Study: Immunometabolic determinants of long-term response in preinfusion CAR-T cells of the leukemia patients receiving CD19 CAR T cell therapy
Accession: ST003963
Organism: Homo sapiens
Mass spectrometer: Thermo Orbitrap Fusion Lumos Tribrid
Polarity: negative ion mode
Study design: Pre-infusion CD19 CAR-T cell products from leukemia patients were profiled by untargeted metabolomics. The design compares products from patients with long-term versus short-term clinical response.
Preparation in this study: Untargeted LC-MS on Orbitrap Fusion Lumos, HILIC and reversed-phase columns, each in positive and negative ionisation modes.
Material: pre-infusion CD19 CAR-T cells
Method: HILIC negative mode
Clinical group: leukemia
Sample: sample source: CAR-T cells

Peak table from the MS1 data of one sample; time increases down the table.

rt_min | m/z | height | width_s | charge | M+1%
1.72 | 288.0237 | 3.2e4 | 20 | - | -
1.73 | 112.9991 | 2.8e5 | 10 | - | -
1.73 | 88.0150 | 3.5e4 | 11 | - | -
1.74 | 159.0663 | 2.2e5 | 41 | - | -
1.74 | 112.9813 | 6.0e4 | 3 | - | -
1.75 | 227.9730 | 1.3e5 | 261 | - | -
1.75 | 287.9791 | 1.1e5 | 25 | - | -
1.75 | 287.9754 | 9.1e4 | 32 | - | -
1.76 | 116.9342 | 3.3e5 | 4 | - | -
1.76 | 93.0094 | 3.3e5 | 7 | - | -
1.76 | 123.9021 | 2.8e5 | 3 | - | -
1.76 | 258.9579 | 3.1e4 | 73 | - | -
1.77 | 88.0148 | 4.0e4 | 3 | - | -
1.78 | 202.0605 | 2.5e5 | 8 | - | -
1.78 | 112.9891 | 1.4e5 | 6 | - | -
1.78 | 202.1025 | 1.1e5 | 6 | - | -
1.78 | 201.6827 | 1.0e5 | 6 | - | -
1.79 | 178.2916 | 5.1e4 | 4 | - | -
1.80 | 263.9496 | 1.6e5 | 72 | - | -
1.80 | 202.4738 | 8.6e4 | 9 | - | -
1.80 | 131.0349 | 6.6e4 | 10 | - | -
1.80 | 136.0404 | 4.2e4 | 18 | - | -
1.82 | 123.9021 | 3.0e5 | 6 | - | -
1.82 | 202.0995 | 1.9e5 | 3 | - | -
1.83 | 100.0040 | 1.9e5 | 75 | - | -
1.83 | 202.0550 | 6.9e4 | 6 | - | -
1.83 | 112.9930 | 3.3e4 | 16 | - | -
1.84 | 94.9806 | 2.4e5 | 7 | - | -
1.84 | 201.9866 | 3.5e4 | 7 | - | -
1.84 | 158.8710 | 3.2e4 | 59 | - | -
1.85 | 115.0400 | 3.4e5 | 4 | - | -
1.85 | 116.9341 | 3.3e5 | 4 | - | -
1.85 | 159.9425 | 8.3e4 | 88 | - | -
1.85 | 88.0148 | 4.2e4 | 7 | - | -
1.85 | 155.0095 | 3.4e4 | 48 | - | -
1.85 | 130.9573 | 3.3e4 | 83 | - | -
1.86 | 103.9567 | 4.7e4 | 108 | - | -
1.87 | 289.9921 | 2.7e5 | 262 | - | -
1.88 | 98.0247 | 1.6e5 | 9 | - | -
1.88 | 201.6861 | 1.1e5 | 17 | - | -
1.88 | 133.9918 | 1.1e5 | 23 | - | -
1.88 | 202.4764 | 7.0e4 | 4 | - | -
1.88 | 265.9468 | 6.2e4 | 58 | - | -
1.88 | 164.9513 | 3.3e4 | 67 | - | -
1.88 | 248.0800 | 3.1e4 | 34 | - | -
1.89 | 112.9897 | 1.5e5 | 10 | - | -
1.89 | 202.0446 | 7.9e4 | 11 | - | -
1.89 | 135.9495 | 6.4e4 | 14 | - | -
1.89 | 202.1155 | 3.5e4 | 6 | - | -
1.90 | 202.0610 | 2.1e5 | 4 | - | -
1.90 | 195.9061 | 3.8e4 | 8 | - | -
1.90 | 101.0244 | 2.1e5 | 4 | - | -
1.90 | 141.9377 | 8.5e4 | 69 | - | -
1.90 | 138.9408 | 8.5e4 | 79 | - | -
1.90 | 171.9578 | 3.9e4 | 17 | - | -
1.91 | 135.9390 | 3.3e4 | 2 | - | -
1.92 | 112.9812 | 5.5e4 | 9 | - | -
1.92 | 195.0498 | 5.3e4 | 27 | - | -
1.93 | 98.9491 | 5.8e4 | 91 | - | -
1.94 | 112.9825 | 5.7e4 | 7 | - | -
1.95 | 202.0612 | 3.1e5 | 10 | - | -
1.95 | 93.0094 | 2.8e5 | 8 | - | -
1.95 | 202.1089 | 5.7e4 | 13 | - | -
1.95 | 275.0358 | 3.8e4 | 71 | - | -
1.97 | 109.9421 | 2.6e5 | 79 | - | -
1.97 | 138.9439 | 7.9e4 | 49 | - | -
1.97 | 131.0349 | 5.8e4 | 7 | - | -
1.97 | 164.0214 | 5.7e4 | 27 | - | -
1.98 | 192.0236 | 3.3e4 | 65 | - | -
1.98 | 123.9021 | 2.9e5 | 5 | - | -
1.98 | 98.0247 | 1.6e5 | 6 | - | -
1.98 | 136.9421 | 6.3e4 | 64 | - | -
1.98 | 201.3522 | 5.0e4 | 6 | - | -
1.99 | 112.9991 | 3.2e5 | 8 | - | -
1.99 | 121.0295 | 2.8e5 | 3 | - | -
1.99 | 102.0098 | 8.6e4 | 192 | - | -
1.99 | 146.9084 | 4.5e4 | 80 | - | -
2.00 | 139.9381 | 2.8e5 | 41 | - | -
2.01 | 202.0560 | 1.4e5 | 4 | - | -
2.01 | 111.9375 | 1.1e5 | 60 | - | -
2.02 | 116.9342 | 3.4e5 | 5 | - | -
2.03 | 93.0094 | 3.4e5 | 16 | - | -
2.03 | 150.0561 | 3.1e4 | 78 | - | -
2.04 | 202.0502 | 8.3e4 | 4 | - | -
2.04 | 127.8974 | 4.9e4 | 73 | - | -
2.04 | 173.0041 | 3.9e4 | 81 | - | -
2.04 | 89.8136 | 3.9e4 | 13 | - | -
2.05 | 94.9806 | 2.6e5 | 24 | - | -
2.05 | 184.9380 | 1.3e5 | 66 | - | -
2.05 | 202.4735 | 1.1e5 | 10 | - | -
2.05 | 162.9560 | 7.5e4 | 65 | - | -
2.05 | 238.9126 | 5.1e4 | 72 | - | -
2.05 | 241.1443 | 3.8e4 | 183 | - | -
2.06 | 160.9356 | 2.9e5 | 73 | - | -
2.06 | 287.9755 | 8.3e4 | 147 | - | -
2.06 | 135.9395 | 3.3e4 | 7 | - | -
2.07 | 232.9749 | 3.7e4 | 16 | - | -
2.07 | 121.0295 | 3.4e5 | 5 | - | -
2.09 | 87.0088 | 3.4e5 | 7 | - | -
2.09 | 123.9021 | 2.9e5 | 6 | - | -
2.09 | 112.9907 | 7.7e4 | 3 | - | -
2.09 | 158.9445 | 5.6e4 | 6 | - | -
2.09 | 178.2924 | 4.4e4 | 9 | - | -
2.09 | 85.0066 | 3.8e4 | 3 | - | -
2.10 | 112.9897 | 1.6e5 | 3 | - | -
2.10 | 135.9500 | 7.3e4 | 5 | - | -
2.10 | 112.9825 | 5.1e4 | 6 | - | -
2.10 | 203.9727 | 4.5e4 | 173 | - | -
2.11 | 112.9991 | 2.7e5 | 12 | - | -
2.11 | 119.9761 | 7.5e4 | 79 | - | -
2.11 | 158.9464 | 6.5e4 | 8 | - | -
2.11 | 149.9447 | 5.8e4 | 110 | - | -
2.11 | 85.0059 | 3.3e4 | 3 | - | -
2.12 | 147.9465 | 1.1e5 | 126 | - | -
2.12 | 113.9942 | 8.4e4 | 5 | - | -
2.12 | 156.0052 | 4.2e4 | 129 | - | -
2.13 | 130.0591 | 3.6e4 | 36 | - | -
2.14 | 202.0575 | 1.8e5 | 4 | - | -
2.14 | 201.6832 | 1.0e5 | 7 | - | -
2.14 | 202.1056 | 8.2e4 | 5 | - | -
2.14 | 202.1025 | 7.6e4 | 10 | - | -
2.14 | 212.9108 | 3.3e4 | 66 | - | -
2.15 | 88.0149 | 3.9e4 | 8 | - | -
2.16 | 202.4757 | 1.1e5 | 11 | - | -
2.16 | 89.8135 | 3.7e4 | 3 | - | -
2.16 | 314.9281 | 3.2e4 | 86 | - | -
2.16 | 316.8902 | 3.0e4 | 82 | - | -
2.17 | 161.9356 | 4.2e4 | 72 | - | -
2.17 | 235.8700 | 3.2e4 | 49 | - | -
2.18 | 215.0417 | 3.7e4 | 11 | - | -
2.19 | 131.0350 | 6.8e4 | 13 | - | -
2.20 | 202.0612 | 2.2e5 | 6 | - | -
2.20 | 202.0572 | 1.7e5 | 4 | - | -
2.20 | 113.9943 | 9.2e4 | 6 | - | -
2.21 | 186.9335 | 5.7e4 | 60 | - | -
2.21 | 272.8831 | 5.7e4 | 4 | - | -
2.21 | 202.0361 | 4.7e4 | 7 | - | -
2.21 | 201.9866 | 4.2e4 | 3 | - | -
2.21 | 195.9065 | 3.2e4 | 5 | - | -
2.22 | 245.9836 | 9.4e4 | 264 | - | -
2.22 | 112.9912 | 7.8e4 | 3 | - | -
2.23 | 112.9812 | 6.1e4 | 6 | - | -
2.23 | 88.0150 | 3.0e4 | 10 | - | -
2.25 | 123.9021 | 2.8e5 | 4 | - | -
2.25 | 202.0579 | 1.9e5 | 2 | - | -
2.25 | 179.0543 | 3.6e4 | 13 | - | -
2.29 | 115.0400 | 3.2e5 | 4 | - | -
2.29 | 112.0235 | 3.2e4 | 20 | - | -
2.30 | 287.9790 | 1.1e5 | 51 | - | -
2.30 | 119.9470 | 5.4e4 | 76 | - | -
2.31 | 116.9342 | 3.0e5 | 3 | - | -
2.31 | 201.6862 | 9.5e4 | 6 | - | -
2.31 | 202.0452 | 5.0e4 | 4 | - | -
2.31 | 202.0611 | 2.0e5 | 5 | - | -
2.31 | 113.9942 | 8.2e4 | 4 | - | -
2.33 | 123.9021 | 2.6e5 | 3 | - | -
2.33 | 276.9313 | 3.4e4 | 76 | - | -
2.37 | 94.0047 | 3.7e4 | 122 | - | -
2.38 | 116.9342 | 3.3e5 | 12 | - | -
2.38 | 113.9943 | 8.3e4 | 35 | - | -
2.38 | 202.4759 | 6.5e4 | 9 | - | -
2.38 | 135.9501 | 5.6e4 | 13 | - | -
2.39 | 115.0400 | 3.3e5 | 5 | - | -
2.39 | 123.9021 | 2.5e5 | 13 | - | -
2.39 | 265.1478 | 4.9e4 | 96 | - | -
2.39 | 208.9344 | 4.4e4 | 103 | - | -
2.39 | 236.9531 | 4.3e4 | 6 | - | -
2.39 | 89.8136 | 3.6e4 | 19 | - | -
2.39 | 78.9590 | 3.1e4 | 4 | - | -
2.39 | 139.9381 | 2.2e5 | 66 | - | -
2.39 | 202.0995 | 1.5e5 | 6 | - | -
2.39 | 112.9891 | 1.3e5 | 6 | - | -
2.39 | 201.6854 | 9.5e4 | 6 | - | -
2.42 | 87.0087 | 3.1e5 | 7 | - | -
2.42 | 112.9991 | 3.0e5 | 25 | - | -
2.43 | 121.0295 | 3.1e5 | 9 | - | -
2.43 | 168.0666 | 5.7e4 | 39 | - | -
2.43 | 178.2918 | 4.1e4 | 4 | - | -
2.44 | 112.9899 | 1.3e5 | 7 | - | -
2.47 | 115.0400 | 3.1e5 | 4 | - | -
2.49 | 202.0612 | 2.5e5 | 21 | - | -
2.49 | 112.9811 | 4.9e4 | 4 | - | -
2.51 | 202.0535 | 8.8e4 | 10 | - | -
2.51 | 85.0067 | 3.3e4 | 4 | - | -
2.53 | 202.0581 | 1.5e5 | 6 | - | -
2.53 | 202.1025 | 9.4e4 | 6 | - | -
2.53 | 202.0429 | 6.3e4 | 4 | - | -
2.53 | 135.9505 | 4.5e4 | 20 | - | -
2.53 | 136.1219 | 4.0e4 | 23 | - | -
2.53 | 89.8136 | 3.6e4 | 12 | - | -
2.54 | 116.9342 | 2.9e5 | 4 | - | -
2.54 | 202.4743 | 7.6e4 | 4 | - | -
2.54 | 135.9502 | 4.6e4 | 5 | - | -
2.55 | 272.8831 | 3.5e4 | 13 | - | -
2.58 | 112.9822 | 5.8e4 | 20 | - | -
2.58 | 112.9820 | 4.6e4 | 3 | - | -
2.59 | 121.0295 | 3.0e5 | 4 | - | -
2.59 | 123.9021 | 2.2e5 | 45 | - | -
2.60 | 133.0852 | 4.2e4 | 23 | - | -
2.61 | 116.9342 | 3.0e5 | 2 | - | -
